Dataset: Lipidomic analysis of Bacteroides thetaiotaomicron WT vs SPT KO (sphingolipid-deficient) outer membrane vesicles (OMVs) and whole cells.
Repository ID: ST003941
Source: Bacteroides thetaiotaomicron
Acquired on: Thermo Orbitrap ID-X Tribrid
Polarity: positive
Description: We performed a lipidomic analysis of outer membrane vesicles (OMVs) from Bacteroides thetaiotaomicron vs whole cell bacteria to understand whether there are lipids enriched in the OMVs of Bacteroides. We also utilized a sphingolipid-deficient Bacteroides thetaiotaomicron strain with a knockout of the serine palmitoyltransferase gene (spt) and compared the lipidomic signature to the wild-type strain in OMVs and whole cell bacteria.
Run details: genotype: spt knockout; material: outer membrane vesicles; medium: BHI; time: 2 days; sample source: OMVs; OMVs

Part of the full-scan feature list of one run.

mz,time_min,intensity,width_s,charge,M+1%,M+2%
680.481,12.97,5.4e4,27,-,-,-
615.815,12.97,5.3e4,14,-,-,-
521.852,12.97,5.2e4,4,-,-,-
804.769,12.98,4.9e4,5,-,-,-
799.747,12.98,4.9e4,12,-,-,-
699.791,12.98,6.5e4,19,-,-,-
792.746,12.98,5.4e4,4,-,-,-
528.857,12.98,5.0e4,8,-,-,-
316.953,13.00,8.5e4,92,-,-,-
727.766,13.00,6.2e4,3,-,-,-
676.789,13.01,5.2e4,7,-,-,-
620.824,13.01,5.0e4,5,-,-,-
232.928,13.02,1.3e5,2,-,-,-
565.828,13.02,6.5e4,29,-,-,-
640.815,13.02,5.7e4,18,-,-,-
926.728,13.03,6.8e4,13,-,-,-
737.781,13.03,6.0e4,3,-,-,-
375.882,13.03,5.0e4,7,-,-,-
669.787,13.03,4.9e4,8,-,-,-
245.923,13.03,4.9e4,2,-,-,-
428.911,13.04,5.8e4,62,-,-,-
798.764,13.04,5.1e4,2,-,-,-
512.416,13.04,5.0e4,40,-,-,-
745.776,13.04,5.3e4,5,-,-,-
758.776,13.04,5.2e4,9,-,-,-
528.842,13.04,4.9e4,10,-,-,-
534.858,13.05,5.2e4,12,-,-,-
829.748,13.05,4.9e4,6,-,-,-
685.804,13.06,6.2e4,5,-,-,-
842.747,13.06,5.6e4,5,-,-,-
774.815,13.06,5.1e4,4,-,-,-
1257.957,13.07,6.5e4,18,-,-,-
814.770,13.07,5.0e4,6,-,-,-
289.925,13.07,5.8e4,42,-,-,-
232.928,13.08,1.3e5,4,-,-,-
934.880,13.08,6.8e4,10,1,72,-
327.078,13.08,5.0e4,11,-,-,-
946.709,13.09,8.4e4,13,-,-,-
427.282,13.09,5.0e4,75,-,-,-
638.811,13.10,7.9e4,44,-,-,-
498.859,13.10,5.6e4,29,-,-,-
939.835,13.11,7.4e4,10,1,79,-
832.743,13.11,5.7e4,4,-,-,-
695.787,13.11,5.7e4,9,-,-,-
664.787,13.11,5.1e4,2,-,-,-
689.769,13.11,6.6e4,4,-,-,-
712.789,13.11,4.9e4,2,-,-,-
381.898,13.12,5.9e4,41,-,-,-
702.785,13.12,5.8e4,22,-,-,-
232.928,13.13,1.5e5,4,-,-,-
248.966,13.13,1.2e5,154,-,-,-
641.816,13.13,7.7e4,66,-,-,-
628.794,13.13,6.1e4,6,-,-,-
611.812,13.13,5.7e4,25,-,-,-
547.827,13.13,5.3e4,3,-,-,-
810.786,13.13,5.1e4,4,-,-,-
927.835,13.14,7.0e4,5,1,65,-
282.204,13.15,1.8e5,261,-,-,-
918.729,13.15,8.0e4,14,-,-,-
872.756,13.15,5.3e4,7,-,-,-
751.769,13.15,4.9e4,8,-,-,-
504.838,13.15,4.8e4,7,-,-,-
665.796,13.15,6.7e4,12,-,-,-
776.794,13.15,6.4e4,4,-,-,-
693.773,13.15,6.0e4,4,-,-,-
965.851,13.15,5.6e4,12,-,-,-
757.757,13.15,5.5e4,30,-,-,-
490.881,13.15,5.3e4,28,-,-,-
686.439,13.15,5.2e4,26,-,-,-
742.770,13.16,5.5e4,7,-,-,-
237.164,13.17,4.8e4,12,-,-,-
256.965,13.17,1.9e5,131,-,-,-
232.928,13.17,1.7e5,2,-,-,-
649.789,13.17,4.8e4,9,-,-,-
544.853,13.18,1.5e5,133,-,-,-
536.829,13.18,6.0e4,2,-,-,-
571.856,13.18,5.3e4,11,-,-,-
814.771,13.19,5.7e4,7,-,-,-
804.768,13.19,5.4e4,15,-,-,-
836.784,13.19,5.0e4,7,-,-,-
572.826,13.19,4.9e4,2,-,-,-
860.733,13.20,5.0e4,4,-,-,-
244.264,13.20,1.5e5,174,-,-,-
864.758,13.20,6.9e4,32,-,-,-
829.748,13.20,6.4e4,7,-,-,-
672.804,13.20,5.0e4,5,-,-,-
860.610,13.21,1.1e5,6,-,-,-
487.858,13.21,6.0e4,16,-,-,-
330.337,13.21,5.3e4,6,-,-,-
838.760,13.21,4.9e4,4,-,-,-
485.857,13.21,4.9e4,19,-,-,-
620.825,13.22,6.4e4,4,-,-,-
666.812,13.22,1.3e5,129,-,-,-
742.798,13.22,8.4e4,51,-,-,-
774.761,13.22,6.7e4,4,-,-,-
591.818,13.22,6.1e4,6,-,-,-
980.699,13.22,6.0e4,8,-,-,-
971.767,13.22,5.4e4,3,-,-,-
789.763,13.22,5.0e4,5,-,-,-
1206.333,13.23,2.7e5,5,1,58,27
832.742,13.24,7.0e4,4,1,76,-
590.885,13.24,5.6e4,42,-,-,-
274.975,13.24,1.8e5,113,-,-,-
243.952,13.24,8.0e4,75,-,-,-
886.713,13.24,4.9e4,3,-,-,-
665.796,13.25,8.9e4,4,-,-,-
484.843,13.25,5.5e4,4,-,-,-
677.786,13.25,5.1e4,8,-,-,-
826.740,13.26,6.5e4,11,-,-,-
798.763,13.26,5.1e4,4,-,-,-
354.885,13.26,5.0e4,4,-,-,-
232.928,13.26,1.7e5,8,-,-,-
504.845,13.26,5.0e4,5,-,-,-
539.838,13.27,6.6e4,4,-,-,-
722.766,13.27,6.0e4,18,-,-,-
449.886,13.27,5.6e4,23,-,-,-
521.852,13.27,5.6e4,11,-,-,-
683.782,13.27,4.8e4,4,-,-,-
817.755,13.28,5.8e4,7,-,-,-
770.773,13.28,5.5e4,23,-,-,-
698.828,13.28,5.3e4,7,-,-,-
682.794,13.28,4.9e4,3,-,-,-
954.855,13.28,6.3e4,6,-,-,-
558.868,13.28,5.9e4,28,-,-,-
566.824,13.29,8.3e4,8,-,-,-
694.785,13.29,7.3e4,9,-,-,-
948.895,13.29,5.3e4,5,-,-,-
443.869,13.30,1.1e5,94,-,-,-
906.696,13.30,7.5e4,31,-,-,-
820.748,13.30,7.0e4,4,-,-,-
594.801,13.30,6.1e4,2,-,-,-
572.826,13.30,4.9e4,3,-,-,-
456.317,13.31,1.5e5,150,-,-,-
695.787,13.31,6.0e4,5,-,-,-
460.927,13.31,5.6e4,12,-,-,-
825.744,13.31,5.3e4,7,-,-,-
615.815,13.31,5.0e4,3,-,-,-
886.713,13.31,5.0e4,5,-,-,-
765.759,13.31,4.8e4,3,-,-,-
708.750,13.31,7.1e4,34,-,-,-
687.798,13.31,5.8e4,13,-,-,-
677.786,13.31,5.6e4,3,-,-,-
468.867,13.32,3.0e5,225,-,-,-
365.912,13.32,8.8e4,41,-,-,-
953.851,13.32,6.4e4,9,-,-,-
689.769,13.32,5.5e4,20,-,-,-
716.789,13.32,5.2e4,6,-,-,-
324.952,13.33,2.3e5,122,-,-,-
293.175,13.33,9.1e4,95,-,-,-
336.886,13.33,6.9e4,6,-,-,-
586.831,13.33,9.4e4,24,-,-,-
685.804,13.33,8.1e4,6,-,-,-
510.855,13.33,5.0e4,5,-,-,-
286.898,13.33,4.9e4,8,-,-,-
844.725,13.34,1.5e5,45,-,-,-
468.926,13.34,7.3e4,43,-,-,-
742.770,13.34,6.7e4,3,-,-,-
628.818,13.34,6.6e4,14,-,-,-
897.735,13.34,6.4e4,6,-,-,-
579.844,13.34,5.8e4,27,-,-,-
936.896,13.34,5.7e4,5,-,-,-
443.304,13.35,2.4e5,175,-,-,-
332.316,13.35,7.6e4,80,-,-,-
427.282,13.35,5.6e4,8,-,-,-
232.928,13.35,1.8e5,5,-,-,-
434.335,13.35,8.6e4,110,-,-,-
892.736,13.35,7.6e4,9,-,-,-
952.726,13.35,6.8e4,12,-,-,-
381.298,13.35,6.0e4,75,-,-,-
625.827,13.35,5.2e4,17,-,-,-
477.842,13.35,5.0e4,5,-,-,-
859.606,13.36,1.5e5,182,-,-,-
926.728,13.36,7.6e4,5,-,-,-
758.776,13.36,6.7e4,21,-,-,-
782.813,13.36,5.3e4,11,-,-,-
676.788,13.36,5.0e4,2,-,-,-
652.797,13.37,2.4e5,156,-,-,-
392.940,13.37,1.5e5,83,-,-,-
941.851,13.37,8.2e4,8,1,54,-
421.233,13.37,6.9e4,37,-,-,-
706.827,13.37,1.1e5,54,-,-,-
662.788,13.37,9.6e4,7,-,-,-
290.296,13.38,9.1e4,46,-,-,-
1006.700,13.38,7.0e4,23,-,-,-
555.846,13.38,5.6e4,3,-,-,-
442.868,13.38,5.2e4,3,-,-,-
687.292,13.38,5.2e4,3,-,-,-
375.882,13.38,5.2e4,23,-,-,-
613.817,13.39,1.1e5,23,-,-,-
560.830,13.39,9.9e4,28,-,-,-
607.826,13.39,5.3e4,5,-,-,-
640.816,13.39,5.3e4,11,-,-,-
872.756,13.39,5.2e4,3,-,-,-
576.869,13.39,1.4e5,71,-,-,-
946.709,13.39,1.2e5,13,-,-,-
652.855,13.39,8.0e4,64,-,-,-
693.773,13.39,7.2e4,21,-,-,-
673.782,13.39,6.1e4,31,-,-,-
782.755,13.40,1.9e5,59,-,-,-
232.928,13.40,1.7e5,2,-,-,-
